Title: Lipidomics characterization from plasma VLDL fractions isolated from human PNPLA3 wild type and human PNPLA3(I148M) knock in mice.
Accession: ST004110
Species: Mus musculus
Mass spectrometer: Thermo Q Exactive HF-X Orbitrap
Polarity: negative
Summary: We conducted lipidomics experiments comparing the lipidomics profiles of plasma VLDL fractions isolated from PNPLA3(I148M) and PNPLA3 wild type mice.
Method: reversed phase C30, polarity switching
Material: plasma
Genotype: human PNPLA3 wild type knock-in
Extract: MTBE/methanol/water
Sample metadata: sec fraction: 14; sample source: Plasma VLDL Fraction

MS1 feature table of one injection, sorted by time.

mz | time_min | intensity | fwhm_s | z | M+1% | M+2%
315.0820 | 15.81 | 6.9e4 | 18 | - | - | -
686.5919 | 15.82 | 6.3e4 | 6 | - | - | -
248.8307 | 15.84 | 8.3e4 | 7 | - | - | -
301.5264 | 15.84 | 6.7e4 | 15 | - | - | -
278.1110 | 15.84 | 5.9e4 | 4 | - | - | -
832.6081 | 15.87 | 1.3e5 | 10 | - | - | -
239.9029 | 15.87 | 8.4e4 | 46 | - | - | -
219.0983 | 15.87 | 7.6e4 | 10 | - | - | -
225.8970 | 15.87 | 6.2e4 | 11 | - | - | -
658.8184 | 15.87 | 6.2e4 | 5 | - | - | -
247.7948 | 15.88 | 6.8e4 | 8 | - | - | -
550.8806 | 15.90 | 1.0e5 | 20 | - | - | -
386.1299 | 15.90 | 7.4e4 | 7 | - | - | -
483.4426 | 15.91 | 1.3e5 | 104 | - | - | -
439.8892 | 15.91 | 8.0e4 | 4 | - | - | -
576.8824 | 15.91 | 7.4e4 | 10 | - | - | -
770.9616 | 15.91 | 6.9e4 | 8 | - | - | -
731.6231 | 15.91 | 6.2e4 | 8 | - | - | -
241.0943 | 15.91 | 5.6e4 | 8 | - | - | -
582.8829 | 15.91 | 5.6e4 | 4 | - | - | -
280.0900 | 15.93 | 1.0e5 | 18 | - | - | -
484.9549 | 15.93 | 9.6e4 | 14 | - | - | -
300.0816 | 15.93 | 8.0e4 | 19 | - | - | -
586.8377 | 15.93 | 6.0e4 | 8 | - | - | -
249.9639 | 15.94 | 1.8e5 | 18 | - | - | -
371.9017 | 15.94 | 1.1e5 | 27 | - | - | -
652.8290 | 15.94 | 1.1e5 | 6 | - | - | -
249.2139 | 15.94 | 1.0e5 | 10 | - | - | -
719.5866 | 15.94 | 6.8e4 | 4 | - | - | -
642.8075 | 15.94 | 5.4e4 | 11 | - | - | -
248.7296 | 15.96 | 1.2e5 | 11 | - | - | -
688.9577 | 15.96 | 1.1e5 | 28 | - | - | -
231.1102 | 15.96 | 6.7e4 | 19 | - | - | -
536.9295 | 15.97 | 1.4e5 | 11 | - | - | -
248.8284 | 15.97 | 1.1e5 | 60 | - | - | -
243.0604 | 15.97 | 1.0e5 | 39 | - | - | -
610.8429 | 15.97 | 8.1e4 | 25 | - | - | -
762.6022 | 15.97 | 7.2e4 | 22 | - | - | -
203.0600 | 15.97 | 6.6e4 | 9 | - | - | -
552.9428 | 15.99 | 9.0e4 | 16 | - | - | -
482.9574 | 15.99 | 8.8e4 | 25 | - | - | -
209.1542 | 15.99 | 8.5e4 | 55 | - | - | -
632.8836 | 15.99 | 5.8e4 | 8 | - | - | -
509.4942 | 16.00 | 8.0e4 | 30 | - | - | -
709.6475 | 16.00 | 7.1e4 | 30 | - | - | -
616.8698 | 16.00 | 5.3e4 | 11 | - | - | -
253.1448 | 16.02 | 1.0e5 | 87 | - | - | -
536.8641 | 16.02 | 9.5e4 | 15 | - | - | -
355.0871 | 16.03 | 9.0e4 | 42 | - | - | -
425.4004 | 16.03 | 7.3e4 | 36 | - | - | -
288.9363 | 16.03 | 7.0e4 | 9 | - | - | -
353.9548 | 16.04 | 1.3e5 | 67 | - | - | -
218.0780 | 16.04 | 7.6e4 | 14 | - | - | -
249.1193 | 16.06 | 8.1e4 | 7 | - | - | -
260.9160 | 16.06 | 5.4e4 | 8 | - | - | -
500.9066 | 16.07 | 7.0e4 | 5 | - | - | -
249.0234 | 16.09 | 1.9e5 | 77 | - | - | -
362.8760 | 16.09 | 1.5e5 | 18 | - | - | -
582.9091 | 16.09 | 7.7e4 | 26 | - | - | -
219.0984 | 16.09 | 7.4e4 | 6 | - | - | -
259.9359 | 16.12 | 7.0e4 | 10 | - | - | -
414.1243 | 16.12 | 6.1e4 | 5 | - | - | -
249.0097 | 16.13 | 1.7e5 | 12 | - | - | -
228.9054 | 16.13 | 1.1e5 | 6 | - | - | -
756.9452 | 16.13 | 8.9e4 | 26 | - | - | -
358.8992 | 16.13 | 7.5e4 | 10 | - | - | -
540.8580 | 16.15 | 1.0e5 | 32 | - | - | -
315.0820 | 16.15 | 7.2e4 | 10 | - | - | -
642.8072 | 16.15 | 6.8e4 | 10 | - | - | -
237.9304 | 16.15 | 5.3e4 | 6 | - | - | -
677.5452 | 16.16 | 8.7e4 | 6 | - | - | -
372.1272 | 16.16 | 7.9e4 | 64 | - | - | -
249.1167 | 16.16 | 7.7e4 | 5 | - | - | -
399.9603 | 16.16 | 6.6e4 | 13 | - | - | -
230.0976 | 16.16 | 6.0e4 | 14 | - | - | -
249.9639 | 16.18 | 1.7e5 | 14 | - | - | -
288.9364 | 16.18 | 8.6e4 | 19 | - | - | -
582.8818 | 16.18 | 7.2e4 | 13 | - | - | -
499.4359 | 16.18 | 6.2e4 | 5 | - | - | -
301.5281 | 16.18 | 6.0e4 | 6 | - | - | -
743.5957 | 16.18 | 5.4e4 | 7 | - | - | -
609.5587 | 16.19 | 9.0e4 | 11 | - | - | -
514.8938 | 16.21 | 1.2e5 | 62 | - | - | -
439.8893 | 16.21 | 5.7e4 | 15 | - | - | -
375.1638 | 16.22 | 5.9e4 | 9 | - | - | -
362.9414 | 16.24 | 9.2e4 | 28 | - | - | -
262.9897 | 16.24 | 8.8e4 | 25 | - | - | -
552.9426 | 16.24 | 7.3e4 | 4 | - | - | -
219.0984 | 16.24 | 6.9e4 | 4 | - | - | -
248.7295 | 16.26 | 1.1e5 | 4 | - | - | -
482.4666 | 16.28 | 4.5e4 | 4 | - | - | -
228.9054 | 16.29 | 1.7e5 | 5 | - | - | -
278.1110 | 16.29 | 7.7e4 | 13 | - | - | -
616.8704 | 16.29 | 5.5e4 | 10 | - | - | -
331.1125 | 16.29 | 5.3e4 | 5 | - | - | -
536.8639 | 16.31 | 1.1e5 | 20 | - | - | -
236.1057 | 16.31 | 7.6e4 | 15 | - | - | -
224.9144 | 16.32 | 1.4e5 | 28 | - | - | -
456.8974 | 16.32 | 5.5e4 | 11 | - | - | -
280.0899 | 16.34 | 9.6e4 | 7 | - | - | -
346.9976 | 16.35 | 6.9e4 | 10 | - | - | -
259.9359 | 16.37 | 1.1e5 | 16 | - | - | -
1029.8740 | 16.37 | 7.0e4 | 20 | - | - | -
231.0484 | 16.37 | 6.7e4 | 18 | - | - | -
560.8761 | 16.38 | 1.4e5 | 7 | - | - | -
317.9655 | 16.38 | 9.5e4 | 15 | - | - | -
231.1100 | 16.38 | 7.3e4 | 12 | - | - | -
636.8773 | 16.38 | 5.5e4 | 5 | - | - | -
228.9808 | 16.40 | 4.7e4 | 8 | - | - | -
365.8848 | 16.40 | 4.4e4 | 8 | - | - | -
439.4161 | 16.41 | 1.5e5 | 76 | - | - | -
709.6470 | 16.41 | 1.2e5 | 34 | - | - | -
218.0781 | 16.41 | 7.8e4 | 15 | - | - | -
582.8825 | 16.43 | 8.0e4 | 15 | - | - | -
249.1179 | 16.44 | 8.8e4 | 19 | - | - | -
701.5854 | 16.44 | 7.4e4 | 12 | - | - | -
248.8276 | 16.47 | 9.6e4 | 10 | - | - | -
455.1517 | 16.47 | 7.7e4 | 58 | - | - | -
582.9088 | 16.47 | 7.1e4 | 25 | - | - | -
230.0414 | 16.49 | 8.6e4 | 117 | - | - | -
227.0280 | 16.50 | 6.2e4 | 19 | - | - | -
353.9548 | 16.52 | 1.1e5 | 21 | - | - | -
414.1248 | 16.52 | 6.8e4 | 7 | - | - | -
457.1669 | 16.52 | 5.6e4 | 12 | - | - | -
249.9639 | 16.53 | 1.8e5 | 19 | - | - | -
814.6019 | 16.53 | 9.9e4 | 17 | - | - | -
652.8293 | 16.53 | 7.9e4 | 20 | - | - | -
484.9550 | 16.55 | 9.2e4 | 38 | - | - | -
472.9363 | 16.55 | 7.6e4 | 10 | - | - | -
550.8804 | 16.56 | 9.7e4 | 40 | - | - | -
355.0872 | 16.56 | 8.4e4 | 66 | - | - | -
247.9836 | 16.58 | 9.4e4 | 8 | - | - | -
219.0984 | 16.58 | 7.4e4 | 24 | - | - | -
203.0599 | 16.58 | 7.1e4 | 18 | - | - | -
430.9275 | 16.58 | 4.8e4 | 6 | - | - | -
224.9170 | 16.59 | 1.5e5 | 80 | - | - | -
248.7293 | 16.59 | 1.2e5 | 22 | - | - | -
624.8598 | 16.59 | 9.4e4 | 71 | - | - | -
212.9649 | 16.62 | 5.0e4 | 9 | - | - | -
840.9461 | 16.63 | 8.9e4 | 44 | - | - | -
235.9192 | 16.63 | 8.5e4 | 94 | - | - | -
231.0485 | 16.63 | 6.4e4 | 12 | - | - | -
346.9972 | 16.65 | 7.2e4 | 27 | - | - | -
770.9610 | 16.66 | 9.3e4 | 46 | - | - | -
231.1102 | 16.66 | 7.3e4 | 5 | - | - | -
468.4508 | 16.68 | 9.3e4 | 26 | - | - | -
731.6223 | 16.68 | 8.5e4 | 16 | - | - | -
216.1179 | 16.68 | 8.3e4 | 35 | - | - | -
762.6039 | 16.68 | 6.8e4 | 5 | - | - | -
482.4664 | 16.68 | 5.2e4 | 8 | - | - | -
640.8097 | 16.69 | 7.5e4 | 12 | - | - | -
329.1580 | 16.69 | 5.6e4 | 11 | - | - | -
688.9581 | 16.71 | 1.0e5 | 27 | - | - | -
247.7950 | 16.71 | 8.4e4 | 49 | - | - | -
325.9556 | 16.71 | 7.9e4 | 5 | - | - | -
472.9361 | 16.71 | 7.4e4 | 16 | - | - | -
306.9196 | 16.71 | 7.4e4 | 7 | - | - | -
439.8893 | 16.72 | 7.8e4 | 14 | - | - | -
413.0902 | 16.74 | 7.5e4 | 13 | - | - | -
602.8536 | 16.74 | 5.6e4 | 12 | - | - | -
540.8575 | 16.77 | 7.1e4 | 28 | - | - | -
399.9599 | 16.78 | 7.7e4 | 20 | - | - | -
610.8427 | 16.80 | 7.9e4 | 41 | - | - | -
344.0907 | 16.80 | 6.8e4 | 7 | - | - | -
386.1300 | 16.80 | 6.7e4 | 18 | - | - | -
292.0904 | 16.80 | 5.0e4 | 9 | - | - | -
243.0604 | 16.81 | 9.8e4 | 65 | - | - | -
357.1531 | 16.81 | 8.4e4 | 43 | - | - | -
249.9639 | 16.83 | 1.8e5 | 23 | - | - | -
260.9161 | 16.83 | 1.1e5 | 20 | - | - | -
719.5870 | 16.83 | 7.7e4 | 12 | - | - | -
497.4583 | 16.83 | 6.7e4 | 7 | - | - | -
250.1601 | 16.84 | 8.4e4 | 48 | - | - | -
238.9319 | 16.84 | 5.7e4 | 8 | - | - | -
287.0696 | 16.86 | 8.1e4 | 69 | - | - | -
230.0976 | 16.86 | 6.6e4 | 15 | - | - | -
560.8765 | 16.86 | 5.9e4 | 11 | - | - | -
266.9108 | 16.86 | 5.7e4 | 4 | - | - | -
249.1202 | 16.89 | 8.8e4 | 26 | - | - | -
262.1238 | 16.89 | 5.5e4 | 8 | - | - | -
798.6072 | 16.90 | 1.3e5 | 60 | - | - | -
652.8289 | 16.90 | 1.0e5 | 12 | - | - | -
550.8804 | 16.91 | 1.2e5 | 36 | - | - | -
414.1242 | 16.93 | 8.6e4 | 8 | - | - | -
313.0465 | 16.97 | 5.8e4 | 12 | - | - | -
329.1584 | 16.99 | 9.8e4 | 33 | - | - | -
743.5951 | 16.99 | 7.6e4 | 8 | - | - | -
266.9104 | 16.99 | 5.7e4 | 7 | - | - | -
857.6760 | 17.00 | 1.9e5 | 11 | 1 | 41 | -
225.8970 | 17.00 | 1.7e5 | 4 | - | - | -
232.9317 | 17.00 | 1.6e5 | 13 | - | - | -
247.9831 | 17.00 | 1.2e5 | 11 | - | - | -
317.9658 | 17.00 | 1.1e5 | 10 | - | - | -
582.8819 | 17.00 | 9.9e4 | 29 | - | - | -
239.9029 | 17.00 | 9.5e4 | 56 | - | - | -
482.4666 | 17.00 | 8.0e4 | 13 | - | - | -
640.8108 | 17.00 | 6.9e4 | 14 | - | - | -
357.1528 | 17.02 | 9.0e4 | 15 | - | - | -
219.0984 | 17.02 | 8.0e4 | 23 | - | - | -
249.0094 | 17.03 | 1.9e5 | 11 | - | - | -
262.9895 | 17.03 | 8.0e4 | 27 | - | - | -
583.5301 | 17.03 | 6.8e4 | 12 | - | - | -
731.6217 | 17.05 | 9.7e4 | 24 | - | - | -
616.8710 | 17.05 | 9.3e4 | 13 | - | - | -
231.0485 | 17.05 | 7.5e4 | 12 | - | - | -
427.9717 | 17.05 | 6.4e4 | 18 | - | - | -
248.8293 | 17.06 | 1.2e5 | 40 | - | - | -
482.9576 | 17.06 | 9.7e4 | 42 | - | - | -
249.1197 | 17.06 | 8.2e4 | 11 | - | - | -
455.4116 | 17.06 | 7.1e4 | 8 | - | - | -
238.0078 | 17.06 | 6.8e4 | 8 | - | - | -
212.9877 | 17.06 | 6.5e4 | 7 | - | - | -
374.9069 | 17.06 | 5.5e4 | 8 | - | - | -
236.1057 | 17.08 | 7.7e4 | 9 | - | - | -
230.0974 | 17.08 | 6.7e4 | 13 | - | - | -
497.4585 | 17.08 | 5.8e4 | 8 | - | - | -
343.1740 | 17.08 | 5.6e4 | 10 | - | - | -
287.0696 | 17.09 | 1.0e5 | 28 | - | - | -
703.5920 | 17.09 | 9.8e4 | 8 | - | - | -
306.9193 | 17.09 | 9.4e4 | 25 | - | - | -
552.9424 | 17.09 | 8.5e4 | 49 | - | - | -
770.9615 | 17.11 | 7.6e4 | 16 | - | - | -
393.9437 | 17.11 | 6.6e4 | 13 | - | - | -
390.8709 | 17.11 | 5.0e4 | 7 | - | - | -
249.9639 | 17.12 | 1.7e5 | 21 | - | - | -
218.0781 | 17.12 | 9.8e4 | 29 | - | - | -
421.9423 | 17.12 | 6.5e4 | 7 | - | - | -
228.9054 | 17.14 | 1.4e5 | 9 | - | - | -
249.1171 | 17.14 | 8.6e4 | 7 | - | - | -
652.8292 | 17.14 | 6.4e4 | 9 | - | - | -
301.5257 | 17.16 | 6.8e4 | 7 | - | - | -
920.9517 | 17.16 | 6.2e4 | 8 | - | - | -
245.9890 | 17.18 | 9.9e4 | 11 | - | - | -
247.7949 | 17.18 | 7.5e4 | 18 | - | - | -
257.1255 | 17.18 | 6.1e4 | 14 | - | - | -
224.9126 | 17.19 | 1.2e5 | 11 | - | - | -
624.8593 | 17.19 | 7.6e4 | 16 | - | - | -
250.9807 | 17.21 | 1.2e5 | 113 | - | - | -
260.9160 | 17.21 | 1.1e5 | 44 | - | - | -
709.6473 | 17.21 | 9.8e4 | 58 | - | - | -
372.1271 | 17.21 | 8.1e4 | 30 | - | - | -
590.8978 | 17.21 | 6.9e4 | 22 | - | - | -
831.6611 | 17.22 | 9.9e4 | 11 | - | - | -
466.9449 | 17.22 | 5.1e4 | 11 | - | - | -
325.1845 | 17.25 | 1.1e5 | 114 | - | - | -
249.0102 | 17.27 | 1.3e5 | 24 | - | - | -
357.1160 | 17.27 | 9.2e4 | 7 | - | - | -
301.1153 | 17.27 | 9.1e4 | 25 | - | - | -
219.0984 | 17.27 | 8.2e4 | 22 | - | - | -
208.0726 | 17.27 | 6.2e4 | 13 | - | - | -
399.9601 | 17.27 | 6.0e4 | 12 | - | - | -
249.2201 | 17.28 | 6.5e4 | 6 | - | - | -
468.4509 | 17.28 | 6.5e4 | 9 | - | - | -
652.8288 | 17.28 | 5.9e4 | 7 | - | - | -
537.5266 | 17.28 | 5.3e4 | 5 | - | - | -
346.9974 | 17.30 | 8.2e4 | 34 | - | - | -
216.1179 | 17.31 | 8.2e4 | 24 | - | - | -
245.9890 | 17.31 | 8.0e4 | 12 | - | - | -
249.0141 | 17.33 | 1.0e5 | 11 | - | - | -
369.1030 | 17.33 | 1.0e5 | 71 | - | - | -
701.5849 | 17.33 | 9.5e4 | 40 | - | - | -
358.0870 | 17.33 | 7.7e4 | 50 | - | - | -
229.9375 | 17.33 | 5.8e4 | 4 | - | - | -
390.8708 | 17.33 | 5.6e4 | 13 | - | - | -
439.8891 | 17.36 | 7.4e4 | 27 | - | - | -
582.8823 | 17.37 | 8.4e4 | 14 | - | - | -
638.8135 | 17.37 | 5.0e4 | 5 | - | - | -
311.1692 | 17.38 | 9.9e4 | 40 | - | - | -
455.1517 | 17.38 | 8.3e4 | 8 | - | - | -
386.1299 | 17.38 | 7.4e4 | 19 | - | - | -
231.0486 | 17.38 | 5.9e4 | 12 | - | - | -
551.5415 | 17.40 | 7.8e4 | 18 | - | - | -
610.8427 | 17.40 | 7.0e4 | 9 | - | - | -
471.9433 | 17.40 | 6.9e4 | 7 | - | - | -
781.6097 | 17.40 | 6.6e4 | 6 | - | - | -
525.4901 | 17.40 | 5.8e4 | 4 | - | - | -
292.0906 | 17.40 | 4.9e4 | 12 | - | - | -
313.0466 | 17.40 | 4.7e4 | 10 | - | - | -
554.8740 | 17.41 | 9.8e4 | 15 | - | - | -
762.6028 | 17.41 | 8.5e4 | 33 | - | - | -
472.9358 | 17.41 | 7.1e4 | 8 | - | - | -
467.9480 | 17.43 | 7.6e4 | 11 | - | - | -
413.0906 | 17.44 | 8.9e4 | 64 | - | - | -
536.8640 | 17.44 | 8.5e4 | 56 | - | - | -
247.7947 | 17.44 | 7.7e4 | 13 | - | - | -
250.1602 | 17.46 | 9.1e4 | 23 | - | - | -
690.9559 | 17.46 | 8.8e4 | 10 | - | - | -
244.1067 | 17.46 | 6.0e4 | 10 | - | - | -
511.4737 | 17.49 | 1.4e5 | 56 | - | - | -
540.8580 | 17.49 | 8.6e4 | 11 | - | - | -
225.8970 | 17.49 | 8.0e4 | 10 | - | - | -
550.8797 | 17.49 | 7.2e4 | 4 | - | - | -
224.9133 | 17.50 | 1.5e5 | 19 | - | - | -
840.9461 | 17.50 | 1.0e5 | 36 | - | - | -
736.5861 | 17.50 | 6.3e4 | 10 | - | - | -
756.9454 | 17.52 | 1.0e5 | 37 | - | - | -
510.4974 | 17.52 | 5.0e4 | 6 | - | - | -
202.9179 | 17.53 | 1.2e5 | 180 | - | - | -
301.5250 | 17.53 | 6.8e4 | 17 | - | - | -
367.9073 | 17.55 | 7.7e4 | 5 | - | - | -
328.9046 | 17.55 | 6.4e4 | 7 | - | - | -
306.9195 | 17.56 | 7.6e4 | 7 | - | - | -
484.9553 | 17.56 | 7.4e4 | 26 | - | - | -
231.0487 | 17.56 | 7.3e4 | 4 | - | - | -
414.1249 | 17.56 | 6.6e4 | 5 | - | - | -
249.1192 | 17.58 | 9.6e4 | 62 | - | - | -
230.0414 | 17.58 | 7.0e4 | 16 | - | - | -
278.1110 | 17.59 | 1.0e5 | 73 | - | - | -
439.8892 | 17.59 | 6.7e4 | 13 | - | - | -
482.4665 | 17.60 | 9.5e4 | 22 | - | - | -
567.5368 | 17.62 | 9.6e4 | 19 | - | - | -
371.9014 | 17.63 | 1.0e5 | 51 | - | - | -
287.0696 | 17.63 | 8.4e4 | 17 | - | - | -
624.8596 | 17.63 | 7.2e4 | 6 | - | - | -
212.9877 | 17.63 | 5.5e4 | 9 | - | - | -
983.8390 | 17.65 | 1.4e5 | 6 | 1 | 54 | -
583.5300 | 17.68 | 9.1e4 | 21 | - | - | -
762.6028 | 17.69 | 8.5e4 | 20 | - | - | -
536.8642 | 17.69 | 8.3e4 | 11 | - | - | -
582.8825 | 17.69 | 7.1e4 | 8 | - | - | -
249.2144 | 17.71 | 7.8e4 | 9 | - | - | -
248.7296 | 17.72 | 1.2e5 | 32 | - | - | -
228.9054 | 17.72 | 9.7e4 | 18 | - | - | -
262.9897 | 17.72 | 9.3e4 | 8 | - | - | -
920.9516 | 17.72 | 7.7e4 | 17 | - | - | -
253.0892 | 17.72 | 6.3e4 | 11 | - | - | -
236.9297 | 17.74 | 1.6e5 | 13 | - | - | -
736.5868 | 17.74 | 6.5e4 | 6 | - | - | -
367.9072 | 17.74 | 5.7e4 | 7 | - | - | -
224.9158 | 17.75 | 1.3e5 | 4 | - | - | -
317.9655 | 17.75 | 1.3e5 | 7 | - | - | -
232.9319 | 17.75 | 1.1e5 | 47 | - | - | -
352.8543 | 17.75 | 9.8e4 | 5 | - | - | -
247.9834 | 17.75 | 7.2e4 | 15 | - | - | -
313.0466 | 17.75 | 6.8e4 | 11 | - | - | -
301.5276 | 17.75 | 6.3e4 | 9 | - | - | -
550.9451 | 17.75 | 5.9e4 | 4 | - | - | -
209.9264 | 17.75 | 5.7e4 | 11 | - | - | -
414.1249 | 17.77 | 7.0e4 | 8 | - | - | -
602.8538 | 17.77 | 6.4e4 | 11 | - | - | -
225.8969 | 17.77 | 6.0e4 | 20 | - | - | -
798.6069 | 17.78 | 1.0e5 | 32 | - | - | -
357.1162 | 17.78 | 9.9e4 | 11 | - | - | -
528.4699 | 17.78 | 8.8e4 | 12 | - | - | -
219.0984 | 17.78 | 6.8e4 | 17 | - | - | -
212.9879 | 17.78 | 4.8e4 | 7 | - | - | -
468.4509 | 17.80 | 8.8e4 | 39 | - | - | -
652.8293 | 17.80 | 8.0e4 | 18 | - | - | -
551.5422 | 17.81 | 6.1e4 | 6 | - | - | -
224.9116 | 17.82 | 1.2e5 | 7 | - | - | -
346.9974 | 17.82 | 9.6e4 | 11 | - | - | -
264.9344 | 17.82 | 8.1e4 | 5 | - | - | -
781.6086 | 17.82 | 5.1e4 | 7 | - | - | -
300.0815 | 17.84 | 1.0e5 | 102 | - | - | -
266.9105 | 17.84 | 7.6e4 | 25 | - | - | -
257.1254 | 17.84 | 6.0e4 | 11 | - | - | -
472.9358 | 17.85 | 8.7e4 | 16 | - | - | -
536.8641 | 17.85 | 7.3e4 | 4 | - | - | -
292.0901 | 17.85 | 6.6e4 | 25 | - | - | -
576.8816 | 17.87 | 6.1e4 | 5 | - | - | -
590.8987 | 17.87 | 6.0e4 | 7 | - | - | -
568.8928 | 17.88 | 8.0e4 | 28 | - | - | -
550.9449 | 17.88 | 7.9e4 | 8 | - | - | -
249.2141 | 17.90 | 8.5e4 | 13 | - | - | -
276.1037 | 17.90 | 5.5e4 | 10 | - | - | -
793.6293 | 17.91 | 8.0e4 | 20 | - | - | -
375.1643 | 17.91 | 6.2e4 | 19 | - | - | -
362.9416 | 17.93 | 9.2e4 | 49 | - | - | -
250.1601 | 17.93 | 8.5e4 | 25 | - | - | -
228.9638 | 17.93 | 6.5e4 | 18 | - | - | -
203.0601 | 17.93 | 6.0e4 | 10 | - | - | -
1079.8606 | 17.94 | 9.9e4 | 6 | - | - | -
337.9064 | 17.94 | 8.9e4 | 62 | - | - | -
203.0206 | 17.94 | 8.8e4 | 33 | - | - | -
357.1168 | 17.94 | 8.6e4 | 5 | - | - | -
484.9552 | 17.96 | 8.5e4 | 4 | - | - | -
467.9484 | 17.96 | 7.7e4 | 35 | - | - | -
209.1542 | 17.97 | 1.1e5 | 11 | - | - | -
287.0695 | 17.99 | 1.0e5 | 7 | - | - | -
427.9716 | 17.99 | 9.5e4 | 46 | - | - | -
385.9393 | 17.99 | 6.3e4 | 4 | - | - | -
209.9265 | 17.99 | 5.4e4 | 17 | - | - | -
743.5948 | 17.99 | 5.2e4 | 8 | - | - | -
496.4827 | 18.00 | 7.7e4 | 6 | - | - | -
719.5869 | 18.02 | 1.0e5 | 17 | - | - | -
554.8736 | 18.02 | 9.5e4 | 10 | - | - | -
228.9055 | 18.03 | 1.9e5 | 9 | - | - | -
610.8429 | 18.03 | 8.5e4 | 10 | - | - | -
352.8547 | 18.03 | 8.4e4 | 11 | - | - | -
642.8071 | 18.03 | 7.5e4 | 10 | - | - | -
306.9195 | 18.04 | 1.1e5 | 32 | - | - | -
243.1172 | 18.04 | 6.2e4 | 8 | - | - | -
224.9147 | 18.06 | 1.6e5 | 22 | - | - | -
534.9320 | 18.06 | 8.0e4 | 7 | - | - | -
213.0991 | 18.06 | 5.5e4 | 14 | - | - | -
483.4425 | 18.07 | 9.8e4 | 39 | - | - | -
414.1246 | 18.07 | 8.8e4 | 18 | - | - | -
500.9069 | 18.07 | 6.2e4 | 9 | - | - | -
756.9453 | 18.09 | 9.1e4 | 10 | - | - | -
344.0910 | 18.09 | 7.6e4 | 5 | - | - | -
